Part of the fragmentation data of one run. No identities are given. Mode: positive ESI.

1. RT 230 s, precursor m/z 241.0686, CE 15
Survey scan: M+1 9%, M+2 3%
116.051 / 37
117.071 / 77
120.084 / 37
126.099 / 50
127.992 / 65
130.063 / 44
131.085 / 37
132.006 / 37
136.934 / 44
137.043 / 48
140.918 / 44
141.107 / 46
142.058 / 62
147.984 / 38
152.063 / 63
156.057 / 40
160.079 / 42
170.073 / 44
171.035 / 42
173.029 / 40
174.063 / 46
177.029 / 44
182.062 / 44
182.863 / 48
196.095 / 73
197.066 / 42
198.065 / 62
198.092 / 50
199.057 / 100
209.057 / 40
209.140 / 65
210.064 / 54
216.075 / 56
217.098 / 52
226.060 / 52
230.952 / 69

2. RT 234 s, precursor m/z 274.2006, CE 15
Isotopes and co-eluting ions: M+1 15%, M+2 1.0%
115.057 / 64
118.065 / 82
126.973 / 53
127.057 / 60
128.063 / 58
131.967 / 74
133.907 / 53
133.913 / 65
133.924 / 40
135.081 / 96
136.079 / 45
145.075 / 73
146.005 / 60
147.044 / 42
147.912 / 58
148.031 / 89
148.088 / 38
149.905 / 75
150.068 / 84
150.913 / 43
151.077 / 47
151.912 / 51
151.927 / 40
152.063 / 44
157.100 / 100
163.089 / 40
173.134 / 65
183.081 / 51
183.878 / 42
193.916 / 51
195.910 / 65
204.083 / 65
218.898 / 58
231.109 / 78
233.100 / 47
252.063 / 42

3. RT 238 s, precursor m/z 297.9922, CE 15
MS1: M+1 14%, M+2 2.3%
105.034 / 81
121.041 / 47
131.083 / 69
132.085 / 66
132.975 / 95
134.943 / 61
136.058 / 42
136.932 / 80
141.067 / 59
143.086 / 56
144.055 / 51
152.004 / 41
154.040 / 85
160.988 / 60
161.060 / 93
171.094 / 69
175.963 / 54
179.079 / 45
179.085 / 58
183.102 / 42
198.107 / 41
203.104 / 40
212.916 / 64
216.143 / 85
218.243 / 39
219.031 / 100
219.101 / 61
219.969 / 41
226.080 / 47
235.088 / 42
237.078 / 95
239.091 / 66
242.989 / 46
258.039 / 49
261.958 / 42
277.080 / 54

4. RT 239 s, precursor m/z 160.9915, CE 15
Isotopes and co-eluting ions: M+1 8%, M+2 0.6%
104.055 / 68
116.921 / 43
130.073 / 100

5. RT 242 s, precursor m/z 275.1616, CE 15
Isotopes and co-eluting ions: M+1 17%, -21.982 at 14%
100.978 / 28
103.054 / 23
105.034 / 72
116.059 / 20
119.048 / 21
129.093 / 21
130.067 / 32
132.975 / 24
137.904 / 43
145.995 / 21
148.991 / 21
149.974 / 30
149.980 / 100
149.999 / 24
160.025 / 30
166.083 / 50
176.067 / 20
183.043 / 23
184.082 / 33
189.871 / 27
191.138 / 33
193.968 / 35
197.094 / 21
201.041 / 21
201.047 / 89
201.052 / 58
209.172 / 38
213.040 / 49
214.084 / 21
215.067 / 21
238.176 / 24
248.775 / 22
259.061 / 37
261.007 / 23
268.787 / 39
270.851 / 53

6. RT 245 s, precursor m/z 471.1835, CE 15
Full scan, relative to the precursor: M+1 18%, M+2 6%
113.023 / 14
144.092 / 13
145.100 / 12
193.980 / 13
203.116 / 16
205.047 / 26
205.055 / 21
207.841 / 13
215.946 / 14
239.241 / 18
249.133 / 20
269.028 / 12
269.740 / 11
277.140 / 100
278.143 / 17
285.931 / 19
295.151 / 50
297.167 / 43
309.831 / 12
313.833 / 14
318.166 / 12
320.883 / 13
325.739 / 17
351.180 / 13
363.854 / 11
373.924 / 12
374.400 / 11
380.919 / 12
385.115 / 14
396.147 / 12
399.651 / 15
413.934 / 13
423.390 / 18
429.402 / 18
440.124 / 16
446.234 / 13

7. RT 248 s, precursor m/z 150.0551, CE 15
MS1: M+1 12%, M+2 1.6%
105.072 / 70
109.064 / 83
125.058 / 100
150.057 / 100

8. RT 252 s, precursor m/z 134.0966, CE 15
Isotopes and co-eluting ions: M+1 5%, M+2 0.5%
115.055 / 100

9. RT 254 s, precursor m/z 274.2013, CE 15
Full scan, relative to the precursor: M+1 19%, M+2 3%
114.930 / 49
120.973 / 40
128.065 / 36
131.053 / 37
133.966 / 27
140.963 / 27
144.101 / 77
148.925 / 40
149.905 / 75
149.978 / 32
149.986 / 26
150.917 / 51
152.163 / 49
152.911 / 26
169.087 / 25
172.124 / 36
177.058 / 29
179.079 / 33
188.026 / 26
191.987 / 30
192.095 / 51
195.914 / 27
195.931 / 27
196.046 / 41
196.073 / 30
199.075 / 32
202.886 / 55
203.088 / 47
213.091 / 34
213.145 / 30
215.130 / 100
217.224 / 27
255.770 / 27
257.937 / 37
263.010 / 27
274.199 / 75

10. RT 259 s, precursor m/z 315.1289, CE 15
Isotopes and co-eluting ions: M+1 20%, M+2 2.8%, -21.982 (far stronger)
121.029 / 7
123.044 / 5
124.007 / 4
135.080 / 7
145.098 / 4
157.090 / 6
167.085 / 3
168.079 / 3
169.061 / 4
170.024 / 4
171.080 / 3
172.082 / 3
173.029 / 11
174.013 / 5
184.923 / 4
195.070 / 5
196.070 / 3
201.075 / 4
202.091 / 3
207.132 / 6
213.094 / 5
218.011 / 10
218.843 / 3
225.133 / 5
225.164 / 3
231.116 / 6
238.990 / 5
244.075 / 5
254.112 / 3
268.062 / 5
270.144 / 9
275.068 / 4
297.122 / 19
298.020 / 4
299.167 / 9
315.129 / 100

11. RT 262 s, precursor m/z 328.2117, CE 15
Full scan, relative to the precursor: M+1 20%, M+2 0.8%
119.017 / 24
121.994 / 24
124.005 / 71
124.009 / 41
130.076 / 35
131.082 / 29
140.098 / 53
153.036 / 36
157.075 / 34
160.123 / 83
163.083 / 25
165.071 / 33
172.074 / 38
185.023 / 46
185.029 / 25
185.116 / 26
185.173 / 25
189.973 / 25
191.077 / 43
193.046 / 28
200.041 / 40
205.124 / 24
206.088 / 68
209.875 / 100
211.111 / 34
227.888 / 37
240.059 / 26
248.275 / 27
256.059 / 28
258.981 / 28
269.117 / 63
287.116 / 29
298.105 / 38
301.034 / 34
309.110 / 59
328.215 / 28

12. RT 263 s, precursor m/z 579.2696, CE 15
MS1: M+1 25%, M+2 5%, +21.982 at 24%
124.006 / 42
141.025 / 10
151.133 / 10
159.152 / 16
160.076 / 13
180.071 / 9
187.069 / 16
198.080 / 12
205.988 / 16
206.086 / 12
208.925 / 14
221.073 / 33
230.840 / 13
244.075 / 12
259.915 / 13
265.124 / 100
290.986 / 10
293.150 / 10
301.099 / 12
310.135 / 12
313.082 / 14
315.124 / 14
315.132 / 15
315.167 / 16
333.147 / 29
350.172 / 27
351.180 / 14
352.174 / 27
382.995 / 12
389.216 / 13
405.097 / 17
405.227 / 10
455.273 / 13
540.482 / 11
579.262 / 24
579.275 / 38

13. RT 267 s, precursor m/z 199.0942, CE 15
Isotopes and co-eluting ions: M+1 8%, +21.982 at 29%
106.994 / 38
107.061 / 57
111.046 / 100
115.966 / 49
118.920 / 37
129.066 / 37
130.040 / 37
141.072 / 39
144.090 / 27
152.064 / 43
154.080 / 57
157.103 / 43
159.116 / 63
160.028 / 63
166.053 / 29
170.068 / 29
174.055 / 29

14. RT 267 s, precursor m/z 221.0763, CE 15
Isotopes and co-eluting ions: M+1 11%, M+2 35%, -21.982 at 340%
104.051 / 44
104.061 / 91
107.089 / 40
114.935 / 67
117.059 / 60
125.082 / 100
134.072 / 44
149.976 / 33
162.980 / 56
175.074 / 93
176.064 / 63
180.040 / 79
194.090 / 47
202.077 / 63
204.081 / 77
208.039 / 42
210.123 / 35
213.026 / 56
218.026 / 65
221.076 / 44

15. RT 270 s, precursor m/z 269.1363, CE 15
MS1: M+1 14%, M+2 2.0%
100.021 / 39
118.902 / 34
124.138 / 62
128.052 / 31
132.907 / 66
139.955 / 49
142.076 / 31
143.086 / 100
151.020 / 47
151.829 / 41
152.860 / 34
153.021 / 32
158.984 / 34
160.071 / 46
166.976 / 58
171.069 / 34
175.045 / 38
180.086 / 35
184.067 / 43
195.117 / 36
198.979 / 36
204.855 / 45
207.227 / 46
213.082 / 49
214.926 / 32
216.863 / 58
226.035 / 36
238.910 / 30
242.014 / 35
244.874 / 30
249.896 / 36
253.754 / 35
253.934 / 43
256.073 / 31
257.152 / 39
259.274 / 38

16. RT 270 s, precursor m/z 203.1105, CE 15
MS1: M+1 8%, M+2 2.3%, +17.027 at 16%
104.051 / 89
105.998 / 40
112.956 / 43
120.059 / 56
123.047 / 74
126.051 / 40
138.912 / 40
157.102 / 43
160.079 / 60
161.133 / 66
161.971 / 71
165.983 / 100
171.120 / 46
188.045 / 54
201.235 / 74

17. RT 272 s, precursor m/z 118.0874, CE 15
118.065 / 100

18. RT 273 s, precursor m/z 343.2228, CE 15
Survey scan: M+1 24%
122.036 / 13
131.020 / 9
141.976 / 13
142.125 / 9
142.817 / 10
142.982 / 8
144.102 / 20
144.883 / 8
145.064 / 10
150.012 / 22
152.888 / 9
164.877 / 10
168.929 / 9
181.976 / 13
188.834 / 11
189.977 / 8
192.099 / 10
194.973 / 9
198.999 / 12
200.047 / 9
205.989 / 9
212.042 / 9
228.192 / 22
239.143 / 12
246.160 / 9
249.055 / 10
254.872 / 12
273.206 / 10
277.062 / 11
278.218 / 11
293.345 / 11
315.201 / 9
316.145 / 10
322.362 / 11
330.405 / 8
343.223 / 100

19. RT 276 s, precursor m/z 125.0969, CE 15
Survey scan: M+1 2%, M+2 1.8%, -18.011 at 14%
100.032 / 100
102.049 / 41
109.053 / 30

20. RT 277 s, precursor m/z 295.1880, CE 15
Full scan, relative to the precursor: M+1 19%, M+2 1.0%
105.070 / 100
106.037 / 40
111.118 / 47
117.072 / 70
119.875 / 49
129.071 / 44
132.928 / 37
143.081 / 47
145.035 / 44
153.070 / 65
156.086 / 35
163.039 / 33
169.037 / 68
171.049 / 67
172.031 / 35
172.867 / 61
173.061 / 40
175.008 / 65
178.132 / 35
181.067 / 32
191.985 / 75
192.913 / 53
193.098 / 33
196.082 / 54
198.094 / 32
203.147 / 40
208.039 / 33
225.081 / 47
233.052 / 37
234.098 / 35
237.108 / 42
248.896 / 65
254.060 / 33
256.095 / 67
282.151 / 33
295.185 / 94

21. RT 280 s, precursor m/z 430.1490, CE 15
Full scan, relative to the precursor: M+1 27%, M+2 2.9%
110.976 / 37
123.010 / 20
148.068 / 19
149.045 / 17
150.918 / 17
154.084 / 34
169.099 / 21
191.076 / 31
192.938 / 18
195.104 / 25
197.134 / 20
203.016 / 17
204.219 / 18
205.995 / 19
208.002 / 17
209.087 / 20
219.999 / 25
233.060 / 23
253.140 / 100
254.140 / 18
270.116 / 51
280.082 / 36
281.084 / 23
288.783 / 18
297.091 / 23
298.039 / 25
304.038 / 18
305.285 / 24
311.089 / 18
340.040 / 42
340.392 / 17
349.184 / 18
352.390 / 28
391.128 / 32
391.141 / 20
430.150 / 37

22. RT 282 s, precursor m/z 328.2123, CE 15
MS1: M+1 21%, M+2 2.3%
104.050 / 34
120.048 / 68
121.105 / 63
123.081 / 61
125.095 / 36
126.949 / 49
134.988 / 39
137.061 / 63
140.920 / 37
144.100 / 75
149.908 / 39
167.990 / 36
179.014 / 39
182.894 / 46
185.107 / 37
186.119 / 36
200.833 / 49
209.872 / 100
210.876 / 51
210.883 / 36
224.104 / 39
226.078 / 47
228.884 / 37
240.081 / 36
244.006 / 34
245.187 / 37
248.129 / 81
256.290 / 39
267.942 / 71
290.034 / 37
292.186 / 54
297.838 / 36
302.705 / 39
311.164 / 54
312.157 / 34
328.211 / 50

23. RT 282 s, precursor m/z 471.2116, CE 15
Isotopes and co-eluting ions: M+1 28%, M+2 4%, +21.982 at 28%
100.076 / 18
100.080 / 6
117.035 / 7
149.028 / 7
165.026 / 6
169.133 / 21
177.054 / 21
179.035 / 10
203.034 / 7
205.050 / 100
206.054 / 5
209.100 / 5
218.087 / 6
220.041 / 7
237.095 / 7
246.064 / 5
262.105 / 12
277.965 / 5
278.158 / 6
281.038 / 7
296.200 / 6
302.350 / 5
303.131 / 11
303.324 / 5
313.794 / 7
331.909 / 5
333.125 / 10
337.112 / 5
356.121 / 7
369.971 / 6
377.030 / 5
385.946 / 6
412.171 / 8
423.341 / 9
464.563 / 7
471.214 / 87

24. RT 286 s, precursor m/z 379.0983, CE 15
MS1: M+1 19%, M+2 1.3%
105.952 / 28
120.974 / 31
125.031 / 22
129.071 / 41
131.885 / 23
142.094 / 37
151.062 / 25
157.974 / 28
161.802 / 34
181.101 / 23
201.897 / 26
210.845 / 23
216.150 / 22
221.897 / 23
248.902 / 29
250.113 / 36
254.770 / 47
261.745 / 31
266.102 / 25
278.712 / 27
297.228 / 24
298.801 / 32
299.927 / 24
301.116 / 100
306.928 / 36
309.186 / 24
309.942 / 63
328.912 / 43
329.673 / 24
348.751 / 70
358.281 / 25
358.309 / 34
363.308 / 33
371.325 / 34
373.327 / 25
377.305 / 37

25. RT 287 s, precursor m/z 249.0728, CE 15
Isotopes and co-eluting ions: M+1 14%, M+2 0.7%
110.096 / 10
117.071 / 35
120.081 / 28
122.033 / 10
123.078 / 12
130.906 / 16
132.902 / 10
132.907 / 20
133.947 / 9
135.079 / 9
141.052 / 13
144.859 / 24
146.928 / 13
147.987 / 11
148.078 / 16
149.907 / 100
160.089 / 13
161.063 / 9
162.029 / 11
167.034 / 9
167.915 / 13
167.918 / 21
167.935 / 9
168.925 / 9
169.906 / 20
174.064 / 9
175.036 / 19
175.042 / 10
186.091 / 9
192.094 / 12
195.833 / 19
203.103 / 9
215.140 / 13
221.974 / 19
243.983 / 12
249.071 / 12

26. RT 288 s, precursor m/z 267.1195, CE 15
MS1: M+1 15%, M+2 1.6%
119.084 / 21
128.064 / 21
131.072 / 22
132.906 / 100
134.893 / 28
148.085 / 28
148.925 / 22
150.915 / 35
156.889 / 92
163.002 / 31
164.064 / 25
168.928 / 69
169.064 / 24
178.994 / 32
180.923 / 36
181.050 / 28
181.102 / 49
207.104 / 38
209.940 / 22
210.881 / 22
216.882 / 54
225.000 / 39
239.138 / 44
242.084 / 36
251.179 / 49
254.167 / 24
267.118 / 21

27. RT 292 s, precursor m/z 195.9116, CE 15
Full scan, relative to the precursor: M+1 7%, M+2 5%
107.069 / 33
113.960 / 28
120.955 / 100
136.929 / 46
142.073 / 28
156.055 / 31
156.965 / 37
166.072 / 44
167.090 / 37
173.055 / 30

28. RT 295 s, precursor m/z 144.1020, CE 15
144.102 / 100

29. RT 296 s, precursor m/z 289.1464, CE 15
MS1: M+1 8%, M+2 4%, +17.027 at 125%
103.056 / 53
105.069 / 34
110.974 / 38
111.891 / 38
116.058 / 78
117.070 / 36
122.038 / 36
123.118 / 42
126.948 / 28
129.068 / 59
130.076 / 57
130.977 / 55
135.959 / 43
150.183 / 39
156.055 / 42
158.966 / 28
159.070 / 74
159.079 / 70
173.960 / 59
176.068 / 74
187.033 / 49
188.209 / 36
193.921 / 42
203.072 / 34
204.108 / 40
207.113 / 47
209.241 / 38
215.144 / 68
218.091 / 45
229.079 / 100
231.863 / 57
245.079 / 57
245.114 / 28
270.083 / 38
275.112 / 34
275.126 / 42

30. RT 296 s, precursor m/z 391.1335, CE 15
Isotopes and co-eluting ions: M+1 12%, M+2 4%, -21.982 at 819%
118.970 / 76
132.988 / 27
133.076 / 27
141.000 / 66
141.903 / 27
148.984 / 54
149.005 / 30
149.024 / 69
149.997 / 43
162.015 / 28
170.004 / 43
170.024 / 38
175.028 / 35
177.129 / 47
188.016 / 54
191.102 / 34
191.985 / 31
201.037 / 100
221.002 / 28
225.056 / 36
231.076 / 35
242.078 / 46
253.050 / 39
258.971 / 31
271.048 / 35
272.988 / 65
275.090 / 39
276.058 / 36
286.793 / 32
306.988 / 30
331.072 / 28
344.219 / 49
345.229 / 30
371.152 / 36
372.197 / 42
391.129 / 57

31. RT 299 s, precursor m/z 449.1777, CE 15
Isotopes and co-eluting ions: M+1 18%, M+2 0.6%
120.083 / 2
121.101 / 2
153.014 / 2
153.022 / 3
157.982 / 3
221.106 / 3
237.087 / 2
237.148 / 2
244.886 / 4
248.134 / 3
257.080 / 3
273.071 / 3
275.979 / 3
284.019 / 3
286.116 / 5
291.836 / 5
295.028 / 5
298.356 / 2
299.981 / 3
300.055 / 6
303.089 / 3
305.243 / 4
321.824 / 2
328.361 / 7
345.905 / 2
348.144 / 4
352.982 / 3
367.781 / 3
369.179 / 2
385.006 / 3
393.825 / 4
415.071 / 2
429.057 / 4
432.968 / 3
441.954 / 5
449.176 / 100

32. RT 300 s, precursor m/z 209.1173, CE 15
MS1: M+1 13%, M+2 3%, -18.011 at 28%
108.059 / 100
122.060 / 39
134.053 / 71
137.060 / 63
167.071 / 59
167.913 / 82
191.073 / 49
192.066 / 71
205.989 / 61
209.115 / 98

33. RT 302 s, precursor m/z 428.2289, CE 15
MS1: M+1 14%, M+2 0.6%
105.058 / 43
124.073 / 29
156.038 / 59
163.052 / 41
183.087 / 36
191.776 / 29
208.057 / 32
217.029 / 49
222.013 / 38
235.035 / 89
242.813 / 43
249.147 / 56
263.982 / 46
273.975 / 70
281.005 / 79
281.045 / 49
283.338 / 38
287.152 / 38
290.358 / 29
294.023 / 30
306.085 / 32
312.978 / 84
316.379 / 54
324.824 / 35
338.725 / 38
342.149 / 30
351.082 / 44
353.865 / 30
355.882 / 44
367.840 / 35
370.138 / 32
390.065 / 38
395.261 / 30
397.472 / 51
413.189 / 30
428.227 / 100

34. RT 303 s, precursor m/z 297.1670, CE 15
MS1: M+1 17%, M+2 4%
105.071 / 24
122.972 / 45
124.002 / 61
127.056 / 60
132.919 / 24
135.997 / 30
139.976 / 68
141.119 / 95
145.104 / 40
149.909 / 24
149.931 / 27
151.989 / 42
154.022 / 31
156.916 / 37
158.906 / 31
158.927 / 34
164.021 / 34
166.932 / 30
168.014 / 24
168.927 / 24
169.017 / 73
169.100 / 24
171.859 / 35
174.036 / 42
200.936 / 27
210.017 / 39
212.023 / 37
239.115 / 100
239.125 / 55
240.065 / 34
253.716 / 52
254.115 / 27
255.118 / 31
258.124 / 32
266.103 / 40
288.030 / 31

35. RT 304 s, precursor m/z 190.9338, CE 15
108.053 / 100
135.047 / 87
136.991 / 50
145.066 / 63
164.070 / 60

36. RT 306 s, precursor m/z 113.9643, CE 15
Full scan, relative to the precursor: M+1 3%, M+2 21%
101.893 / 100

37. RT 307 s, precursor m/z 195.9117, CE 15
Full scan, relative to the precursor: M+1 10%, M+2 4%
107.088 / 41
116.977 / 100
119.046 / 67
128.061 / 54
137.052 / 79
148.970 / 46
149.058 / 90
151.920 / 38
166.067 / 44
166.918 / 38
167.104 / 38
176.813 / 49
179.046 / 41
179.071 / 44
184.099 / 67
194.100 / 44

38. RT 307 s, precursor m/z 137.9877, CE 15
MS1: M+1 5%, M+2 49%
113.040 / 100

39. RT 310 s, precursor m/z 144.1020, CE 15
117.058 / 100

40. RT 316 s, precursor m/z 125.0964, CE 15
101.038 / 100

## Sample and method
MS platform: Waters SYNAPT G2-S
